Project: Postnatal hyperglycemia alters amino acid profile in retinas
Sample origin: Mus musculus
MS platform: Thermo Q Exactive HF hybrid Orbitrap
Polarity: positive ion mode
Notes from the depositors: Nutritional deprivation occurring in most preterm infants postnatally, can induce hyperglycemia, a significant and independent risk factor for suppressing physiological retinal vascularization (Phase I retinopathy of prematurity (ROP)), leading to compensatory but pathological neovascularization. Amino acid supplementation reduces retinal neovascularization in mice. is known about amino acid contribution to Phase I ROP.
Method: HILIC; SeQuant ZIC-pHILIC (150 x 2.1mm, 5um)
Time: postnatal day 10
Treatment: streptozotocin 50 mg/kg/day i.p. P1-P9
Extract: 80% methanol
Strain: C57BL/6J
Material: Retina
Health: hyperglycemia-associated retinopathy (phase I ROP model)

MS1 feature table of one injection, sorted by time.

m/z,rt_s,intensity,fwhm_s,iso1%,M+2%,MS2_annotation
101.0714,685,4.2e6,20,3,-,
272.0906,685,1.3e6,17,13,-,
127.0192,685,8.1e5,20,-,-,
189.1230,685,6.5e5,17,-,-,
131.0469,685,5.7e5,21,-,-,
84.0450,687,3.6e7,23,5,-,
147.1079,687,5.5e6,7,6,-,
148.0732,687,3.3e6,20,8,-,
130.0762,687,2.4e6,8,-,-,
147.0435,688,4.9e6,6,6,-,
130.0228,688,2.1e6,23,6,-,
146.9786,688,8.7e5,13,-,-,
147.1730,688,7.9e5,8,-,-,
147.1079,690,4.1e6,9,-,-,
293.1451,690,5.8e5,17,10,-,
147.0443,691,4.7e6,7,6,-,
130.0235,691,2.0e6,9,6,-,
147.0439,693,4.7e6,4,6,-,
147.1091,693,3.4e6,11,-,-,
125.9965,693,1.5e6,6,-,-,
130.0772,693,1.5e6,11,14,-,
175.0711,694,2.3e6,7,6,-,
273.0746,694,1.9e6,12,10,-,
184.0278,694,1.1e6,4,-,-,
288.0743,697,3.9e6,15,9,4,C8H18NO8S+
148.0602,699,1.6e8,14,6,1,
176.1029,699,1.1e7,14,5,-,
133.0608,699,6.9e6,14,3,-,
90.0555,699,4.8e6,12,2,-,
102.0554,699,4.6e6,15,4,71,
154.0741,699,1.6e6,12,-,-,
435.1277,699,6.5e5,9,14,-,
309.0876,699,5.2e5,12,-,-,
104.0898,702,2.0e6,6,-,-,
148.0923,702,1.6e6,11,7,-,
148.0272,702,1.2e6,17,6,-,
176.0553,703,8.7e6,15,5,-,
184.0276,703,6.5e6,11,5,-,
184.1170,703,4.5e6,11,-,-,
158.0447,703,1.1e6,17,7,-,
86.0461,703,5.8e5,15,-,-,
87.0298,703,5.7e5,12,-,-,
104.0518,705,3.0e6,8,5,-,
185.0703,705,1.8e6,19,-,-,
80.0501,705,7.6e5,18,-,-,
68.0502,705,5.3e5,17,-,-,
184.0730,706,7.3e8,19,6,1,
125.0000,706,2.2e6,17,-,-,
128.0707,706,1.7e6,18,6,-,
98.9847,706,7.2e5,20,-,-,
104.0710,708,2.8e8,18,0,-,
86.0606,708,4.8e7,18,4,-,
367.1388,708,4.0e7,16,10,1,
105.0743,708,1.3e7,18,1,-,
184.1180,708,6.8e6,17,6,-,
69.0342,708,3.3e6,17,4,-,
550.2056,708,7.1e5,10,22,-,
87.0446,710,4.6e7,18,4,-,
183.9361,710,9.6e5,6,-,-,
184.2086,710,9.0e5,8,-,-,
104.0129,710,4.9e5,9,-,-,
184.1188,711,5.3e6,15,7,-,
184.0287,711,3.6e6,14,-,-,
104.0904,711,3.1e6,13,5,-,
206.0549,711,2.0e6,19,-,-,
427.1060,711,1.0e6,17,13,-,
86.0750,711,6.4e5,17,-,-,
389.1210,711,5.7e5,13,-,-,
335.1144,714,1.0e6,12,11,-,
168.0435,716,6.0e5,17,-,-,
162.0759,717,1.0e7,13,4,-,
152.0487,717,1.0e7,13,3,3,
144.0655,717,8.7e5,13,-,-,
134.0447,719,2.8e7,14,3,1,
262.0503,719,4.5e6,32,-,-,
139.0552,719,6.3e5,14,-,-,
76.0400,720,3.0e7,14,2,-,
227.1135,720,7.7e6,12,8,-,
88.0399,720,2.5e6,18,3,-,
266.1230,720,1.8e6,14,9,-,C10H20NO7+
173.0209,720,1.0e6,13,-,-,
238.0447,722,7.1e5,13,-,-,
117.0662,722,5.7e5,12,-,-,
118.0613,723,2.3e7,13,2,-,
156.0767,723,1.1e7,48,5,-,
216.0629,723,9.9e6,13,4,1,
428.0366,723,1.2e6,15,12,3,
399.1290,723,8.7e5,14,8,-,
83.0610,724,2.2e6,174,4,-,
165.0880,724,1.5e6,18,-,-,
110.0717,724,1.2e6,19,5,-,
106.0503,727,2.5e7,13,0,-,
212.0949,727,8.2e6,130,6,3,
110.0574,727,1.4e6,13,-,-,
107.0536,727,7.1e5,13,16,-,
298.1007,730,5.7e5,17,9,-,
325.0429,730,4.9e5,12,13,-,
276.1187,732,2.9e7,13,10,1,C10H18N3O6+
192.0323,732,1.3e7,18,5,3,
489.1146,732,4.1e6,13,13,3,Citicoline; C14H27N4O11P2 [M]+
245.0607,732,1.9e6,13,3,-,
245.1130,732,1.8e6,13,8,-,
146.0270,732,1.5e6,17,4,3,
196.0395,732,1.3e6,16,3,4,
608.0895,732,1.2e6,17,20,5,
625.1161,732,5.6e5,17,20,-,
112.0510,732,5.4e5,14,-,-,
176.1029,734,4.3e7,16,7,-,
159.0763,734,1.3e7,16,5,-,
212.0429,734,5.1e6,13,3,1,
113.0713,734,1.1e6,16,5,-,
204.0866,734,5.6e5,16,-,-,
116.0709,734,5.2e5,39,-,-,
205.0818,736,6.6e6,14,5,1,Glutamylglycine; C7H12N2O5 [M+H]+
198.0848,741,4.9e5,18,7,-,
399.1443,744,5.9e6,19,13,4,
176.0668,745,1.1e6,11,3,-,
191.0661,745,5.7e5,14,5,-,
231.0974,751,2.4e6,15,8,1,C9H15N2O5+
120.0658,751,5.3e5,38,-,-,
157.0801,752,5.6e5,26,-,-,
235.0923,756,1.7e6,15,8,1,
164.0082,756,1.2e6,19,2,-,
305.0271,758,5.1e5,12,3,-,
241.0486,758,5.0e5,14,7,-,
175.0825,762,4.2e6,16,4,1,
424.0643,762,1.1e6,11,6,2,
277.0962,763,5.8e6,13,8,4,
283.0451,763,5.3e6,13,4,1,
143.0297,763,6.8e5,15,-,-,
281.1033,763,5.4e5,13,6,4,
142.0263,765,3.1e7,15,0,1,
262.1031,767,9.7e5,12,7,-,
278.1245,767,5.9e5,35,11,-,
308.0908,769,2.0e6,63,9,4,
324.0588,769,7.7e5,12,9,-,
437.1337,782,1.8e6,16,14,3,
447.0676,793,9.3e5,14,10,2,
584.0889,807,1.4e6,15,13,3,C15H28N3O17P2+
198.0971,807,1.0e6,15,5,-,
268.1024,807,8.6e5,12,8,-,
422.0357,807,6.6e5,15,9,2,
405.0092,807,5.7e5,15,-,-,
176.0375,808,6.6e5,11,5,3,
274.0141,808,5.2e5,11,6,4,
223.0745,809,2.6e6,14,5,3,
203.0524,809,1.9e6,19,5,1,
171.1127,809,6.3e5,73,6,-,
244.0790,809,5.2e5,18,8,-,
191.0661,811,6.2e5,13,4,-,
405.1614,816,6.0e5,12,-,-,
364.0648,818,3.2e6,15,10,1,
291.1295,819,3.0e6,12,10,1,C10H19N4O6+
305.0976,832,1.9e7,13,13,1,
327.0796,832,4.5e6,15,10,1,
350.1554,832,3.9e6,15,13,1,
148.0603,832,2.8e6,14,4,-,
631.1706,832,2.4e6,10,22,5,C22H32N4NaO16+
581.1939,832,8.2e5,10,20,4,
277.1027,833,2.1e7,14,11,1,
299.0848,833,5.3e5,14,11,-,
427.0951,835,2.2e6,14,12,7,
104.1265,853,1.2e6,7,-,-,
104.0879,855,1.8e6,7,-,-,
74.0971,856,3.6e6,28,3,-,
104.1259,856,1.5e6,4,-,-,
104.0886,862,3.0e6,7,8,-,
104.1259,864,2.4e6,9,11,-,
104.1267,866,4.7e6,12,6,-,
242.6416,866,2.3e6,20,25,-,
104.1072,870,4.5e8,24,0,-,
105.1105,870,2.7e7,24,0,-,
307.0829,871,3.7e6,15,20,-,
613.1596,872,7.1e6,14,21,7,
635.1419,872,7.8e5,14,22,-,
304.1613,874,5.9e5,11,12,-,
104.0884,875,4.4e6,4,-,-,
104.1269,875,3.7e6,12,-,-,
104.1649,875,6.0e5,8,-,-,
104.1264,876,4.5e6,6,-,-,
263.0871,876,6.6e5,14,14,-,
104.0491,876,6.5e5,5,-,-,
104.0880,877,4.0e6,5,-,-,
212.0948,884,4.7e6,6,-,-,
126.1027,884,2.9e6,32,-,-,
104.1264,884,2.4e6,16,-,-,
444.0317,887,5.0e5,21,-,-,
131.1179,894,1.3e6,22,4,-,
205.1546,904,6.0e5,19,7,-,
215.0159,906,3.5e6,19,5,1,
104.0711,910,7.3e5,193,4,-,
156.0768,928,1.4e6,89,-,-,histidine; C6H9N3O2 [M+H]+
175.1440,963,5.1e6,19,8,-,
203.1501,970,1.2e7,23,9,-,C8H19N4O2+
128.9537,1000,7.7e5,79,-,-,
86.0971,1004,5.8e5,32,-,-,
298.1872,1006,7.2e5,18,12,-,
366.0404,1014,4.9e5,27,11,-,
383.1290,1017,3.8e6,14,12,2,
189.1596,1020,9.2e6,20,9,-,
